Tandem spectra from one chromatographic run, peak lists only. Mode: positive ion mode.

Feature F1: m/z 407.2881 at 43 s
# 10-100%
407.290 / 398.777 / 390.258 / 277.215 / 239.148 / 233.189 / 195.126 / 177.113 / 165.091 / 147.080 / 133.086 / 121.066 / 89.062 / 57.073
# 0-10%
399.273 / 385.226 / 371.223 / 353.220 / 342.710 / 341.207 / 334.200 / 327.199 / 321.236 / 315.218 / 293.204 / 283.176 / 265.166 / 237.147 / 235.133 / 221.137 / 209.118 / 193.117 / 175.103 / 113.133 / 103.052 / 87.047

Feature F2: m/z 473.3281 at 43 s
# 10-100%
473.327 / 464.814 / 408.750 / 277.216 / 233.190 / 177.112 / 165.091 / 133.086 / 121.065 / 89.061 / 57.073
# 0-10%
465.313 / 459.277 / 456.299 / 415.254 / 400.237 / 397.244 / 371.227 / 353.214 / 327.202 / 321.241 / 309.191 / 283.173 / 265.165 / 259.205 / 243.153 / 239.149 / 221.138 / 209.118 / 199.124 / 191.106 / 175.097 / 149.096 / 147.081 / 131.071 / 87.045

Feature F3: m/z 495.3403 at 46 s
# 10-100%
495.340 / 486.828 / 430.765 / 277.217 / 233.192 / 177.112 / 133.086 / 89.061
# 0-10%
487.328 / 478.315 / 476.307 / 459.280 / 431.266 / 422.254 / 415.256 / 397.245 / 353.218 / 327.200 / 321.242 / 309.190 / 303.233 / 265.165 / 259.205 / 243.150 / 239.153 / 221.139 / 209.118 / 199.125 / 175.097 / 165.090 / 147.080 / 131.070 / 121.065 / 87.046 / 57.073

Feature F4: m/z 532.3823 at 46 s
# 10-100%
523.829 / 523.809 / 523.331 / 515.353 / 514.816 / 470.792 / 403.240 / 303.236 / 277.217 / 233.185 / 177.114 / 165.090 / 163.099 / 133.086 / 89.060 / 73.033 / 57.073
# 0-10%
526.333 / 523.850 / 515.389 / 515.314 / 497.323 / 467.749 / 461.283 / 453.306 / 409.292 / 341.194 / 321.235 / 265.165 / 234.180 / 209.119 / 191.103 / 175.096 / 135.076 / 121.067 / 87.043

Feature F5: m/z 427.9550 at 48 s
# 10-100%
277.228 / 235.120 / 233.193 / 121.063 / 87.048 / 57.075

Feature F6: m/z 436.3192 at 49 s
# 10-100%
427.775 / 371.716 / 321.241 / 277.218 / 233.190 / 133.088 / 131.070 / 121.066 / 89.061 / 57.073
# 0-10%
429.246 / 428.279 / 419.274 / 419.224 / 418.775 / 363.199 / 323.176 / 309.190 / 279.158 / 265.160 / 237.141 / 235.120 / 228.128 / 221.139 / 209.117 / 191.093 / 177.111 / 175.102 / 165.087 / 159.119 / 147.084 / 135.080 / 119.087 / 103.042 / 87.046

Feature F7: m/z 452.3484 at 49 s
# 10-100%
443.803 / 443.302 / 387.741 / 387.240 / 386.737 / 278.220 / 277.217 / 234.193 / 233.190 / 177.112 / 165.091 / 133.087 / 121.065 / 89.061 / 57.073
# 0-10%
434.880 / 379.230 / 378.729 / 321.244 / 265.161 / 221.139 / 209.118 / 178.116 / 175.096 / 166.097 / 147.080 / 134.091 / 131.070 / 122.069 / 93.071 / 87.046 / 58.076

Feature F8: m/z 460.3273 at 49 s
# 10-100%
460.326 / 443.300 / 359.204 / 293.213 / 249.185 / 205.158
# 0-10%
451.792 / 451.293 / 443.252 / 443.226 / 209.113 / 177.112 / 165.094 / 163.106 / 147.082 / 135.081 / 133.083 / 121.066 / 119.060 / 89.060 / 85.104

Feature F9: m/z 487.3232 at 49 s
# 10-100%
487.320 / 478.790 / 430.758 / 422.716
# 0-10%
478.819 / 470.324 / 469.779 / 464.807 / 408.747 / 400.243 / 321.236 / 321.160 / 277.210 / 275.203 / 249.093 / 235.119 / 233.192 / 206.112 / 195.121 / 191.109 / 189.078 / 177.113 / 175.094 / 165.091 / 149.102 / 147.083 / 133.084 / 121.066 / 103.039 / 89.057 / 87.042 / 73.037 / 73.030 / 59.053 / 57.071

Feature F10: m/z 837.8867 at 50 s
# 10-100%
801.498
# 0-10%
801.449 / 277.221 / 59.064

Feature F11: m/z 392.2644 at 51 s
# 10-100%
392.261 / 383.752 / 327.688 / 235.115 / 233.189 / 165.090 / 133.084 / 121.063 / 57.072
# 0-10%
385.200 / 323.157 / 277.224 / 277.214 / 261.224 / 253.142 / 209.120 / 177.110 / 175.101 / 147.080 / 135.074 / 113.131 / 103.045 / 98.988 / 93.074 / 89.061 / 87.045

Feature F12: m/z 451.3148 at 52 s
# 10-100%
451.313 / 442.800 / 386.737 / 277.216 / 233.189 / 177.112 / 165.091 / 133.086 / 121.065 / 89.060 / 57.073
# 0-10%
443.302 / 429.248 / 415.253 / 397.238 / 387.237 / 378.225 / 353.220 / 321.242 / 309.190 / 265.163 / 259.208 / 243.151 / 235.131 / 221.138 / 209.115 / 199.124 / 191.105 / 175.098 / 149.095 / 147.079 / 131.070 / 113.132 / 93.071 / 87.045

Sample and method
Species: Rattus norvegicus
This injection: strain: high capacity runner (HCR); treatment: 10 minutes exercise; material: isolated skeletal muscle mitochondria (gastrocnemius); method: positive mode
Study: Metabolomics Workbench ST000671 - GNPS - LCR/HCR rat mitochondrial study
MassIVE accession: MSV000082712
